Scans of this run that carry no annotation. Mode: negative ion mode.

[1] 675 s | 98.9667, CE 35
dominant (over 33%): [59.0135 60.9928]
intermediate (8 to 33%): [52.0570 60.9568]

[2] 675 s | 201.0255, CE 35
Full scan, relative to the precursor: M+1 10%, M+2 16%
dominant (over 33%): [59.0135 173.5551]
intermediate (8 to 33%): [50.8278 53.2386 55.4792 57.8660 65.1315 66.0251 73.3993 74.9433 78.1842 92.6165 120.2354 135.4938 154.4098 160.3836]

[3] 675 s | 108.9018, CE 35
dominant (over 33%): [60.6121 65.6382 89.9476]

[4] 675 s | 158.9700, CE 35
dominant (over 33%): [59.0135]
minor (up to 8%): [60.0167 61.0176]

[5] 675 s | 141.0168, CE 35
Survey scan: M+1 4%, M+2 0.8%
dominant (over 33%): [59.0135]

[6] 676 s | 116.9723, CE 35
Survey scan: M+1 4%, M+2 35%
dominant (over 33%): [59.0133 73.0291]
intermediate (8 to 33%): [67.9808 84.9082]

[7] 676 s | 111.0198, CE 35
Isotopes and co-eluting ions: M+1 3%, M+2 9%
dominant (over 33%): [64.0237 69.0936 107.0619 111.0193]

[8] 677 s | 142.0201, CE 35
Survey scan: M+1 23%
dominant (over 33%): [59.0135]
intermediate (8 to 33%): [60.0168]
minor (up to 8%): [69.0927 78.9265 121.0419 123.9306]

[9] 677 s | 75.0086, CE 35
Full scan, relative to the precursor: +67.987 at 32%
dominant (over 33%): [61.9106 62.8048 66.3077 68.6703 75.0082]

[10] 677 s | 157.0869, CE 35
dominant (over 33%): [59.0135]

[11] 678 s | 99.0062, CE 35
dominant (over 33%): [59.0133 60.9926]
intermediate (8 to 33%): [58.0563 64.9855 73.8938 91.0183]

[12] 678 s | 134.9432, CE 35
dominant (over 33%): [59.0134 99.9251 101.9937 120.1318 128.0112]

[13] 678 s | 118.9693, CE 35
dominant (over 33%): [59.0135]

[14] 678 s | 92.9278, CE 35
dominant (over 33%): [51.5989 59.0133 60.4118 60.8256 63.5400 65.0141 66.1386 74.7477 76.0159 78.7924 80.4332 87.4924]

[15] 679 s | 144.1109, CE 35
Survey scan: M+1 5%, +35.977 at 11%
dominant (over 33%): [61.9878 76.0341 144.1105]
intermediate (8 to 33%): [76.0363]

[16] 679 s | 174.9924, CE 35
dominant (over 33%): [59.0134]
intermediate (8 to 33%): [56.8125 81.0146 88.5119 98.8234 112.6380 126.3638 129.2881 130.6469]

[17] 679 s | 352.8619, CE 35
dominant (over 33%): [59.0134 116.9718]
intermediate (8 to 33%): [63.9942 66.0327]

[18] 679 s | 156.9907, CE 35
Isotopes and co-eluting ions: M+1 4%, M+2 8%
dominant (over 33%): [59.0135]

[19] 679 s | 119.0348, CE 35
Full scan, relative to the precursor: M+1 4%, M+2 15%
dominant (over 33%): [59.0135]

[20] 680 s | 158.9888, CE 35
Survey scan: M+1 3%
dominant (over 33%): [59.0135]
minor (up to 8%): [60.0168 60.9925 61.0175]

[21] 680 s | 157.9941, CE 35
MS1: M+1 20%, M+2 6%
dominant (over 33%): [59.0135]
intermediate (8 to 33%): [60.0168]

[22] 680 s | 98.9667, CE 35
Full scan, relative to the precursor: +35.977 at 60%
dominant (over 33%): [59.0135 60.9926]
intermediate (8 to 33%): [50.3675 62.2635 74.1105]

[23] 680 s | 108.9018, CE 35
dominant (over 33%): [55.0494 58.7268 63.1302 64.7905 79.5806]

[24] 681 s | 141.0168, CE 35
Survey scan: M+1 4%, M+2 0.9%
dominant (over 33%): [59.0135]

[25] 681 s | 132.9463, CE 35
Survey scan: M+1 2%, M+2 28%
dominant (over 33%): [59.0135]
intermediate (8 to 33%): [57.4070 58.1223]

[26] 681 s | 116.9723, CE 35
dominant (over 33%): [59.0134 73.0290 99.9255]
intermediate (8 to 33%): [107.8536]

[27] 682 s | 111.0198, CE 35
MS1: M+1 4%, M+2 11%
dominant (over 33%): [55.5791 55.6974 59.2170 65.8954 77.2727 84.1938 91.3488 91.6490 111.0193]

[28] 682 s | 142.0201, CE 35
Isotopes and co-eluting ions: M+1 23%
dominant (over 33%): [59.0135]
intermediate (8 to 33%): [60.0168]
minor (up to 8%): [51.1171 55.5644 56.1541 68.5503 69.4436 70.8239 73.3417 87.8696 135.7372]

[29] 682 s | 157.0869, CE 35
dominant (over 33%): [59.0135]

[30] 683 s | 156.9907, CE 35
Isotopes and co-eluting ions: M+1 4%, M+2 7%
dominant (over 33%): [59.0135]

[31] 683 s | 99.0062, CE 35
dominant (over 33%): [59.0135 60.9928]
intermediate (8 to 33%): [51.8039 62.9175 67.2526 83.2757 90.7866]

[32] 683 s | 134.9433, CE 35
dominant (over 33%): [59.0134 84.1058 93.9512 99.0128]

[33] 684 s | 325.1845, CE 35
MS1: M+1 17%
dominant (over 33%): [59.0135 325.1833]
intermediate (8 to 33%): [121.9989 133.8799 144.9381 145.0608 166.0199 183.0112 220.9282 221.2829 235.0950]

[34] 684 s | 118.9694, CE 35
dominant (over 33%): [59.0135]

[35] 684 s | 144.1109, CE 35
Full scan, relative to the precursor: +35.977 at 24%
dominant (over 33%): [61.9879 105.1324]
intermediate (8 to 33%): [62.9483 92.0338]

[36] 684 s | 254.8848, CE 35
dominant (over 33%): [59.0135]
intermediate (8 to 33%): [156.9902]
minor (up to 8%): [81.0551 129.1527 184.8616 236.9017]

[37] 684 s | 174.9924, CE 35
dominant (over 33%): [59.0135]
intermediate (8 to 33%): [76.0352 149.9738 150.0111]

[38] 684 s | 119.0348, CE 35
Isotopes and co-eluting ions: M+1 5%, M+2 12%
dominant (over 33%): [59.0135]

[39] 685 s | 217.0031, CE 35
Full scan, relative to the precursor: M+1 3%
dominant (over 33%): [59.0135]
intermediate (8 to 33%): [174.9920 217.0032]
minor (up to 8%): [132.9198 199.2158]

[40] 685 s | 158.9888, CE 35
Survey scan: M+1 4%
dominant (over 33%): [59.0135]
minor (up to 8%): [60.0167 60.9926 61.0176]

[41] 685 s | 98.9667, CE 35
dominant (over 33%): [59.0136 60.9926]
intermediate (8 to 33%): [55.6900 75.8580 83.2565 84.0482 92.4738]

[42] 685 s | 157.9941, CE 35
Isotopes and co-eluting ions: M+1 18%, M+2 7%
dominant (over 33%): [59.0135]
intermediate (8 to 33%): [60.0168]

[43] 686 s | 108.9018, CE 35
dominant (over 33%): [67.1579 71.6236 82.6088 97.8241]

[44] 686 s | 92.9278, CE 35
dominant (over 33%): [59.0134 65.0140 65.0160 65.9980 71.0513 91.1150]

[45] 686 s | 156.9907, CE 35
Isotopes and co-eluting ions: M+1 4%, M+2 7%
dominant (over 33%): [59.0135]

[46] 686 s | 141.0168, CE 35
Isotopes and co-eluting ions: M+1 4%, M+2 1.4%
dominant (over 33%): [59.0135]

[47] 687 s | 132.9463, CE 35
dominant (over 33%): [59.0135]
intermediate (8 to 33%): [71.0133 104.1410 131.0143]

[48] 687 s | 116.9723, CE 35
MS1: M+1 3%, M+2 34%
dominant (over 33%): [59.0133 73.0289 99.9251]
intermediate (8 to 33%): [71.9965]

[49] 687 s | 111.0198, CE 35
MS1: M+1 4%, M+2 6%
dominant (over 33%): [52.9683 68.0686 79.9871 98.1358 111.0194]

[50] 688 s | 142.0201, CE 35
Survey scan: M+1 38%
dominant (over 33%): [59.0135]
intermediate (8 to 33%): [60.0169]
minor (up to 8%): [62.0425 84.8873 105.8716 120.9675 132.8904]

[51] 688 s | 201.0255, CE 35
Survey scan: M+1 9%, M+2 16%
dominant (over 33%): [59.0135]
intermediate (8 to 33%): [85.9554 104.0389 179.0984 194.0932 199.1105]

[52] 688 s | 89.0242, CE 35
dominant (over 33%): [58.7864 59.2982 61.5490 64.3842 69.9323 79.4180 79.9469 89.0241]

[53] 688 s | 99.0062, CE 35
dominant (over 33%): [59.0136 60.9926]
intermediate (8 to 33%): [63.9044 93.8980]

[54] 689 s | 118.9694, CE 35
dominant (over 33%): [59.0135]

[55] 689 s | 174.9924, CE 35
dominant (over 33%): [59.0135]
intermediate (8 to 33%): [50.0613 51.0645 79.9323 132.9067 134.9393]

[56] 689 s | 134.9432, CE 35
dominant (over 33%): [59.0134 121.9511 126.9724]

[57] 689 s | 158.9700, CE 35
dominant (over 33%): [59.0135]
minor (up to 8%): [60.0168 61.0176]

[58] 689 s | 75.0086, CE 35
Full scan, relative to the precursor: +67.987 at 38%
dominant (over 33%): [51.0365 51.1160 52.0644 72.4839 72.8458 75.0083]

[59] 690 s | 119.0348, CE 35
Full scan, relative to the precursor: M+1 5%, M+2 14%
dominant (over 33%): [59.0135]

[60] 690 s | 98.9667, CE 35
dominant (over 33%): [59.0133 60.9926]
intermediate (8 to 33%): [52.1707 53.7907 54.3899 55.1073 61.7480 65.9909 77.3882 82.5066 91.2803 93.1450]

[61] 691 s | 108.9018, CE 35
dominant (over 33%): [57.0738 71.3760 71.5532 77.5800 103.7860]

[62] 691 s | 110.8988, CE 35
dominant (over 33%): [52.6386 53.7465 62.6183 80.8120 93.3926 95.5078]

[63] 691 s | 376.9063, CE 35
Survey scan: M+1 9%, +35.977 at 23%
dominant (over 33%): [59.0135 141.0163]
intermediate (8 to 33%): [155.9600 191.8255 204.7683 214.9424 234.1354 262.9851]

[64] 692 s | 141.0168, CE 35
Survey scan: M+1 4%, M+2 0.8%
dominant (over 33%): [59.0135]

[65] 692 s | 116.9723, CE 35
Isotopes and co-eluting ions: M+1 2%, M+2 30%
dominant (over 33%): [59.0134 73.0291]
intermediate (8 to 33%): [81.9790 82.0914]

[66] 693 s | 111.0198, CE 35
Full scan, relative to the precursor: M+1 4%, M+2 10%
dominant (over 33%): [67.4856 103.9718 111.0191]

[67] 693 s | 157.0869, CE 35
dominant (over 33%): [59.0135]

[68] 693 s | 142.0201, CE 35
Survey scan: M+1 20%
dominant (over 33%): [59.0135]
intermediate (8 to 33%): [60.0168]
minor (up to 8%): [50.5477 83.6194 92.3609 98.9108 114.3087]

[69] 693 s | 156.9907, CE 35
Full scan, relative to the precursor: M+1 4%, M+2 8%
dominant (over 33%): [59.0135]

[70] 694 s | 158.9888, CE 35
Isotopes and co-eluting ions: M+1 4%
dominant (over 33%): [59.0135]
minor (up to 8%): [61.0176]

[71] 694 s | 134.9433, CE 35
dominant (over 33%): [56.9422 59.0134 76.0591 99.9254 125.0467]

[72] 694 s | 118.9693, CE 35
dominant (over 33%): [59.0135]

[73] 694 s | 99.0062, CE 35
dominant (over 33%): [59.0135 60.9927]
intermediate (8 to 33%): [61.7098 62.5213 65.6138 79.8128 93.7487]

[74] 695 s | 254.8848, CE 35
dominant (over 33%): [59.0135]
minor (up to 8%): [97.0106 99.0319 115.1570 116.9718 162.2104 174.2159 189.1364]

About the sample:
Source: Vibrio cholerae
MS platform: Thermo Fusion Orbitrap
Method: hilic neg
Material: bacterial cells
Strain: N16961 background
Sample: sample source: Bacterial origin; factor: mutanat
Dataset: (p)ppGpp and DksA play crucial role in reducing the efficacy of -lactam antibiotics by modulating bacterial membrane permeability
